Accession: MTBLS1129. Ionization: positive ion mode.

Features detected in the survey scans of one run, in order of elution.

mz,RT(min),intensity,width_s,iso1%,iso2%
387.196,6.48,4.0e3,9,-,-
456.216,6.48,2.4e4,4,-,-
474.226,6.48,1.7e4,4,-,-
230.638,6.48,9.3e3,4,-,-
449.786,6.48,4.9e3,4,-,-
143.952,6.48,4.4e3,3,-,-
780.997,6.48,4.0e3,2,90,-
260.658,6.49,2.8e4,2,25,-
494.217,6.49,9.9e3,3,-,-
451.211,6.49,7.5e3,5,-,-
566.314,6.49,4.5e3,4,-,-
522.249,6.49,1.8e4,5,-,-
506.275,6.49,1.1e4,5,-,-
257.601,6.49,8.9e3,2,-,-
247.630,6.49,8.8e3,5,-,-
539.237,6.49,7.2e3,3,-,-
544.233,6.49,4.2e3,5,-,-
806.565,6.50,4.7e3,9,-,-
503.325,6.50,1.9e4,2,-,-
564.297,6.50,8.7e3,4,29,-
443.253,6.50,4.8e3,3,-,-
198.938,6.51,1.7e4,1,-,-
321.208,6.51,1.5e4,2,-,-
101.949,6.51,1.4e4,1,-,-
231.909,6.51,7.4e3,1,-,-
548.374,6.52,1.4e4,3,30,-
301.622,6.52,5.4e3,3,-,-
809.588,6.52,5.3e3,9,65,-
327.288,6.52,4.2e3,4,-,-
594.353,6.52,1.3e4,3,34,-
251.652,6.52,7.9e3,3,-,-
428.335,6.52,6.9e3,17,-,-
305.661,6.52,6.8e3,4,39,-
783.568,6.52,5.7e3,11,-,-
570.351,6.52,5.6e3,3,-,-
518.258,6.53,3.0e4,3,21,-
300.991,6.53,7.3e3,6,20,-
363.315,6.53,5.9e3,3,-,-
480.701,6.53,4.7e3,2,-,-
457.203,6.53,7.6e3,4,-,-
625.392,6.53,7.1e3,30,47,-
480.534,6.54,2.6e4,3,-,-
301.141,6.54,4.5e3,6,-,-
280.828,6.54,1.5e4,4,-,-
406.274,6.55,2.3e4,4,20,-
271.650,6.55,4.4e3,4,-,-
468.307,6.55,9.1e3,5,-,-
411.094,6.55,8.8e3,2,37,-
399.177,6.55,7.9e3,3,-,-
283.261,6.55,5.4e3,3,-,-
371.100,6.56,4.1e3,3,37,-
452.372,6.56,1.9e4,3,28,-
281.659,6.56,1.4e4,3,-,-
331.122,6.56,5.9e3,5,-,-
427.304,6.56,5.9e3,40,-,-
255.942,6.57,6.8e3,6,-,-
275.162,6.57,4.2e3,3,-,-
217.104,6.57,4.1e3,8,-,-
274.653,6.57,1.5e4,4,-,-
621.289,6.57,5.8e3,3,35,-
326.376,6.57,5.1e3,3,30,-
167.012,6.58,7.9e3,31,-,-
215.092,6.58,4.9e3,9,-,-
239.962,6.58,4.3e3,3,-,-
637.264,6.58,5.0e3,15,-,-
491.284,6.58,4.6e3,6,55,-
513.308,6.59,4.5e3,4,51,-
234.040,6.59,4.0e3,6,-,-
512.307,6.59,2.3e4,4,52,-
562.245,6.59,1.1e4,8,-,-
440.409,6.60,2.6e4,3,30,-
252.640,6.61,1.2e4,5,-,-
414.356,6.61,9.5e3,4,24,-
270.605,6.61,1.4e4,5,26,-
518.320,6.61,6.0e3,3,-,-
358.368,6.61,5.4e3,4,-,-
482.233,6.62,1.9e4,5,-,-
446.306,6.62,8.7e3,5,26,-
965.563,6.62,8.7e3,3,55,29
502.768,6.62,5.5e3,3,-,-
390.275,6.62,5.4e3,5,29,-
281.624,6.62,5.2e3,4,-,-
465.931,6.62,4.9e3,3,-,-
522.239,6.62,4.9e3,3,-,-
292.300,6.62,2.8e4,4,21,-
525.302,6.62,2.0e4,7,17,-
443.246,6.62,2.0e4,4,-,-
446.300,6.62,9.8e3,5,23,-
502.760,6.62,5.3e3,3,25,-
244.645,6.62,5.2e3,3,-,-
632.216,6.62,4.2e3,3,-,-
310.309,6.63,1.2e4,5,-,-
505.319,6.63,8.5e3,4,-,-
508.605,6.63,5.5e3,3,-,-
592.327,6.63,5.2e3,4,30,-
244.146,6.63,8.1e3,5,-,-
781.539,6.63,4.2e3,3,-,-
528.343,6.64,2.9e4,4,21,-
571.355,6.64,2.9e4,3,19,-
272.662,6.64,1.8e4,4,37,-
